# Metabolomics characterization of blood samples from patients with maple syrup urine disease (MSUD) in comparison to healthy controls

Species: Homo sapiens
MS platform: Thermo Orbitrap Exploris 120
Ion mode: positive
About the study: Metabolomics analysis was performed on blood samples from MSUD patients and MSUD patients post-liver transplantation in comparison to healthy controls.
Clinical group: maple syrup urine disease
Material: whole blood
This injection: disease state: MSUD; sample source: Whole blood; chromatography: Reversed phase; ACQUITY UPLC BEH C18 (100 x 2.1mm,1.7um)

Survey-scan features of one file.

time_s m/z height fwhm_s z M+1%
63 334.043 7.4e5 14 - -
63 632.133 7.3e5 5 1 44
63 68.351 5.9e5 4 - -
63 640.616 5.5e5 5 2 42
63 666.071 5.0e5 8 - -
63 669.080 3.4e5 5 - -
63 182.072 2.0e5 4 - -
63 77.020 1.9e5 4 - -
63 102.034 1.5e5 8 - -
63 269.567 1.2e6 3 - -
63 339.056 1.1e6 4 - -
63 76.896 7.1e5 5 - -
63 333.539 6.7e5 7 - -
63 76.770 5.9e5 5 - -
63 70.013 5.6e5 7 - -
63 538.128 5.4e5 4 1 38
63 352.081 4.7e5 4 - -
63 100.011 3.9e5 9 - -
63 77.021 3.7e5 4 - -
63 177.033 2.6e5 1 - -
63 308.062 2.4e5 2 - -
63 961.207 2.4e5 5 - -
64 242.562 7.4e5 3 - -
64 179.049 6.3e5 3 - -
64 298.078 4.8e5 10 - -
64 309.585 4.4e5 4 - -
64 651.106 4.3e5 7 - -
64 343.211 4.2e5 4 - -
64 381.090 2.9e5 6 - -
64 261.181 2.3e5 3 - -
64 294.096 2.2e5 3 - -
64 76.039 1.8e5 3 - -
64 249.054 1.3e6 3 - -
64 203.086 9.6e5 8 - -
64 326.558 7.6e5 5 - -
64 84.044 7.6e5 4 - -
64 486.113 3.8e5 4 - -
64 327.054 3.8e5 5 - -
64 245.059 2.8e5 6 - -
64 243.043 2.7e5 4 - -
64 365.121 2.6e5 4 - -
64 711.127 2.6e5 5 - -
64 321.089 2.5e5 4 - -
64 130.967 1.9e5 5 - -
64 304.067 5.8e5 2 - -
64 331.541 5.2e5 8 - -
64 125.986 4.7e5 24 - -
64 344.059 3.0e5 4 - -
64 276.565 2.6e5 5 - -
64 799.053 1.5e5 3 - -
64 219.134 5.8e5 3 - -
64 336.041 4.8e5 6 - -
64 182.076 4.5e5 4 - -
64 625.139 2.5e5 5 - -
65 639.615 1.2e6 5 - -
65 503.151 5.6e5 5 - -
65 143.997 3.1e5 15 - -
65 945.692 1.8e5 2 2 126
65 311.544 9.2e5 9 - -
65 501.980 3.3e5 5 - -
65 303.031 2.9e5 6 - -
65 529.993 1.8e5 6 - -
65 269.161 1.4e6 5 - -
65 335.542 4.3e5 1 - -
65 185.983 3.5e5 21 - -
65 397.092 3.3e5 4 - -
65 91.028 2.6e5 3 - -
65 172.977 2.3e5 8 - -
65 440.063 2.2e5 9 - -
65 108.518 2.2e5 3 - -
65 670.079 1.8e5 7 - -
65 84.960 1.4e5 4 - -
66 492.975 2.8e5 6 - -
66 113.964 2.1e5 13 - -
66 136.062 1.8e5 5 - -
66 207.086 1.6e5 2 - -
66 203.008 1.6e5 2 - -
66 200.128 1.5e5 2 - -
66 229.068 1.3e5 4 - -
66 312.045 2.4e5 5 - -
66 245.936 1.4e5 5 - -
66 362.100 9.9e5 3 1 17
66 181.026 8.9e5 4 - -
66 307.041 3.3e5 3 - -
66 89.507 2.3e5 3 - -
66 160.060 1.9e5 5 - -
66 307.122 1.9e5 5 - -
66 73.065 1.5e5 9 - -
66 530.129 1.4e5 4 - -
67 260.160 1.4e6 3 1 12
67 88.023 5.6e5 6 - -
67 114.074 2.4e5 28 - -
67 128.904 1.9e5 4 - -
67 480.585 1.8e5 2 - -
67 588.038 1.7e5 2 - -
67 130.050 1.3e6 1 - -
67 232.129 9.1e5 3 1 14
67 221.092 6.7e5 2 - -
67 226.084 4.6e5 5 - -
67 328.115 2.0e5 5 - -
